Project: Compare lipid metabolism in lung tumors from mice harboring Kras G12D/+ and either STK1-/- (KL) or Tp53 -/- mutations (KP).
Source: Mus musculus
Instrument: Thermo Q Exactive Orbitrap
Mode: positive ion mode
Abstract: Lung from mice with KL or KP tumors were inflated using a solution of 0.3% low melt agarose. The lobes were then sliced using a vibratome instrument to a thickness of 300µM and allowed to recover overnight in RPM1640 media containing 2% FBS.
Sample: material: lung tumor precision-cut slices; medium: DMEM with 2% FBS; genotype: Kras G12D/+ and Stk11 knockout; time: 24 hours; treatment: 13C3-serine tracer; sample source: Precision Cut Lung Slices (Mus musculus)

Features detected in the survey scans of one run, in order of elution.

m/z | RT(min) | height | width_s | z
1033.899 | 17.16 | 1.2e6 | 26 | -
844.737 | 17.16 | 6.7e5 | 12 | -
981.868 | 17.17 | 3.4e6 | 56 | -
647.503 | 17.17 | 2.2e6 | 16 | -
746.665 | 17.17 | 9.4e5 | 8 | -
847.808 | 17.18 | 6.2e5 | 13 | -
1025.836 | 17.19 | 1.7e6 | 34 | -
648.507 | 17.19 | 9.8e5 | 18 | -
720.656 | 17.20 | 4.8e6 | 17 | 1
839.748 | 17.20 | 8.5e5 | 22 | -
889.795 | 17.21 | 4.1e6 | 24 | -
723.605 | 17.21 | 2.0e6 | 17 | 1
1029.849 | 17.21 | 7.2e5 | 15 | -
909.731 | 17.22 | 2.8e6 | 18 | -
907.784 | 17.22 | 1.6e6 | 18 | -
561.524 | 17.22 | 1.1e6 | 29 | -
940.815 | 17.22 | 8.7e5 | 20 | -
981.840 | 17.22 | 6.9e5 | 7 | -
887.788 | 17.23 | 2.8e6 | 23 | -
1058.911 | 17.23 | 9.5e5 | 34 | 1
911.738 | 17.23 | 7.0e5 | 19 | -
911.790 | 17.23 | 4.2e6 | 19 | -
1009.900 | 17.23 | 3.0e6 | 46 | -
842.789 | 17.23 | 6.2e5 | 13 | -
890.799 | 17.24 | 2.4e6 | 24 | -
936.802 | 17.24 | 2.1e6 | 31 | 1
786.660 | 17.24 | 1.8e6 | 13 | -
838.751 | 17.24 | 9.2e5 | 6 | -
814.677 | 17.24 | 6.7e5 | 9 | 1
788.894 | 17.24 | 6.5e5 | 9 | 1
886.785 | 17.26 | 4.3e6 | 24 | -
787.664 | 17.27 | 8.9e5 | 14 | -
1008.897 | 17.28 | 4.0e6 | 44 | -
1027.843 | 17.28 | 1.4e6 | 30 | 1
1010.903 | 17.28 | 1.3e6 | 36 | -
940.796 | 17.28 | 6.3e5 | 5 | -
980.864 | 17.29 | 4.9e6 | 51 | -
883.785 | 17.29 | 2.2e6 | 17 | 1
519.513 | 17.30 | 1.0e6 | 9 | 1
910.786 | 17.30 | 6.6e6 | 20 | -
536.540 | 17.30 | 7.2e5 | 7 | -
939.813 | 17.31 | 1.6e6 | 20 | -
722.666 | 17.31 | 1.6e6 | 8 | 1
854.760 | 17.31 | 1.6e6 | 20 | -
979.773 | 17.31 | 1.5e6 | 31 | -
1026.839 | 17.31 | 8.5e5 | 32 | -
1024.833 | 17.32 | 2.1e6 | 32 | -
953.836 | 17.32 | 1.9e6 | 17 | -
866.781 | 17.32 | 1.0e6 | 11 | -
918.751 | 17.32 | 8.1e5 | 13 | -
907.786 | 17.32 | 6.2e5 | 3 | -
806.760 | 17.33 | 2.1e6 | 17 | -
1003.833 | 17.33 | 9.1e5 | 16 | 1
855.764 | 17.34 | 9.1e5 | 18 | -
931.764 | 17.36 | 1.7e6 | 28 | -
807.764 | 17.36 | 1.2e6 | 16 | -
999.821 | 17.37 | 4.9e6 | 19 | 1
1002.827 | 17.37 | 2.3e6 | 19 | -
982.782 | 17.37 | 1.1e6 | 19 | -
748.681 | 17.37 | 1.0e6 | 9 | -
960.896 | 17.37 | 6.4e5 | 21 | -
873.774 | 17.37 | 1.1e6 | 16 | -
836.676 | 17.37 | 9.8e5 | 14 | -
957.822 | 17.38 | 7.8e5 | 18 | -
762.660 | 17.39 | 1.9e6 | 15 | -
936.868 | 17.39 | 1.8e6 | 31 | -
983.785 | 17.40 | 7.4e5 | 24 | -
837.681 | 17.42 | 6.5e5 | 15 | -
998.817 | 17.43 | 6.4e6 | 21 | -
976.824 | 17.43 | 4.9e6 | 32 | -
1001.827 | 17.43 | 4.3e6 | 20 | -
1007.875 | 17.43 | 3.4e6 | 26 | -
980.777 | 17.43 | 1.0e6 | 28 | -
1428.390 | 17.43 | 8.5e5 | 13 | 1
934.861 | 17.44 | 6.5e6 | 33 | 1
932.767 | 17.44 | 5.7e6 | 34 | 1
930.761 | 17.44 | 3.9e6 | 35 | -
763.664 | 17.44 | 1.3e6 | 11 | 1
1009.878 | 17.44 | 7.1e5 | 20 | 1
969.832 | 17.44 | 6.6e5 | 37 | -
1004.865 | 17.44 | 2.8e6 | 28 | 1
914.850 | 17.44 | 7.3e5 | 17 | -
937.872 | 17.45 | 1.2e6 | 29 | -
932.857 | 17.48 | 4.9e6 | 32 | -
955.763 | 17.48 | 2.6e6 | 19 | -
945.730 | 17.48 | 1.5e6 | 36 | 1
1008.875 | 17.48 | 1.4e6 | 21 | -
972.741 | 17.48 | 1.3e6 | 18 | -
893.828 | 17.48 | 1.1e6 | 25 | -
1424.392 | 17.48 | 1.0e6 | 13 | 1
865.832 | 17.48 | 7.7e5 | 22 | -
929.757 | 17.49 | 6.4e6 | 35 | -
934.823 | 17.49 | 2.3e6 | 23 | 1
907.833 | 17.49 | 1.8e6 | 17 | -
934.773 | 17.49 | 1.2e6 | 32 | -
890.817 | 17.49 | 1.2e6 | 19 | -
889.823 | 17.49 | 7.2e5 | 11 | -
962.852 | 17.51 | 8.1e5 | 28 | -
887.818 | 17.51 | 3.1e6 | 18 | 1
982.879 | 17.52 | 1.3e6 | 14 | -
838.822 | 17.52 | 8.8e5 | 20 | -
891.821 | 17.52 | 6.4e5 | 19 | -
969.730 | 17.53 | 2.6e6 | 20 | 1
867.781 | 17.53 | 1.5e6 | 27 | 1
990.824 | 17.53 | 1.1e6 | 19 | -
958.771 | 17.53 | 9.2e5 | 17 | -
1006.879 | 17.54 | 1.5e6 | 24 | -
1650.447 | 17.55 | 8.0e5 | 14 | -
954.760 | 17.56 | 6.6e6 | 21 | -
936.838 | 17.56 | 2.5e6 | 26 | -
889.762 | 17.56 | 1.5e6 | 26 | 1
973.743 | 17.56 | 7.1e5 | 16 | -
1002.849 | 17.57 | 1.1e6 | 16 | 1
1648.448 | 17.57 | 1.0e6 | 13 | -
907.772 | 17.57 | 8.2e5 | 24 | -
940.870 | 17.57 | 8.1e5 | 21 | 1
864.766 | 17.57 | 6.9e5 | 10 | -
915.850 | 17.58 | 8.0e5 | 17 | -
991.827 | 17.58 | 6.1e5 | 30 | -
862.787 | 17.59 | 5.1e6 | 16 | 1
912.838 | 17.59 | 2.7e6 | 23 | 1
986.902 | 17.59 | 1.9e6 | 27 | -
563.540 | 17.59 | 1.6e6 | 20 | 1
889.838 | 17.59 | 1.1e6 | 14 | -
519.514 | 17.59 | 1.1e6 | 8 | 1
1649.449 | 17.59 | 9.4e5 | 15 | -
536.540 | 17.59 | 6.9e5 | 9 | 1
862.822 | 17.60 | 5.4e6 | 23 | 1
865.796 | 17.60 | 5.0e6 | 16 | 1
696.665 | 17.60 | 1.3e6 | 16 | -
959.825 | 17.60 | 9.4e5 | 13 | -
627.535 | 17.60 | 6.8e5 | 15 | -
916.870 | 17.60 | 6.7e5 | 15 | -
840.765 | 17.60 | 6.3e5 | 6 | 1
1647.449 | 17.61 | 8.0e5 | 17 | -
937.842 | 17.62 | 2.0e6 | 32 | -
675.678 | 17.62 | 6.2e5 | 15 | 1
824.771 | 17.64 | 6.7e5 | 16 | -
856.776 | 17.64 | 2.9e6 | 13 | 1
752.728 | 17.64 | 6.3e5 | 13 | 1
958.822 | 17.65 | 1.3e6 | 16 | -
891.843 | 17.65 | 7.2e5 | 10 | 1
934.804 | 17.66 | 1.3e6 | 8 | 1
890.840 | 17.66 | 6.2e5 | 12 | -
888.834 | 17.67 | 7.0e5 | 9 | -
1202.335 | 17.69 | 4.1e6 | 9 | 1
933.801 | 17.69 | 2.3e6 | 13 | -
812.677 | 17.69 | 1.0e6 | 12 | -
623.503 | 17.69 | 9.3e5 | 13 | -
906.760 | 17.70 | 2.2e6 | 14 | 1
887.827 | 17.70 | 9.1e5 | 5 | -
935.747 | 17.71 | 1.3e6 | 13 | 1
813.681 | 17.71 | 7.1e5 | 16 | -
673.589 | 17.72 | 6.0e6 | 11 | 1
905.757 | 17.72 | 3.4e6 | 14 | -
885.731 | 17.72 | 1.7e6 | 13 | 1
908.768 | 17.72 | 1.7e6 | 13 | 1
921.732 | 17.72 | 9.1e5 | 13 | -
689.564 | 17.78 | 8.2e5 | 12 | 1
732.555 | 17.87 | 4.2e6 | 4 | 1
706.539 | 17.87 | 3.4e6 | 4 | 1
758.571 | 17.87 | 2.7e6 | 5 | 1
760.586 | 17.87 | 2.5e6 | 5 | 1
813.686 | 17.87 | 1.8e6 | 6 | -
782.571 | 17.87 | 1.7e6 | 5 | 1
815.701 | 17.87 | 1.5e6 | 6 | 1
703.576 | 17.87 | 1.3e6 | 5 | 1
806.571 | 17.87 | 9.0e5 | 5 | 1
811.670 | 17.87 | 7.0e5 | 5 | -
575.504 | 17.87 | 6.3e5 | 7 | -
814.689 | 17.90 | 8.1e5 | 6 | -
756.553 | 17.90 | 7.4e5 | 6 | 1
730.540 | 17.95 | 8.8e5 | 2 | 1
839.557 | 17.99 | 1.3e6 | 15 | 1
815.556 | 17.99 | 1.2e6 | 15 | 1
812.545 | 18.00 | 4.1e6 | 16 | 1
788.546 | 18.00 | 1.4e6 | 15 | 1
790.561 | 18.01 | 3.0e6 | 16 | 1
836.545 | 18.01 | 2.5e6 | 16 | 1
834.528 | 18.01 | 9.2e5 | 16 | -
762.530 | 18.02 | 7.4e5 | 16 | 1
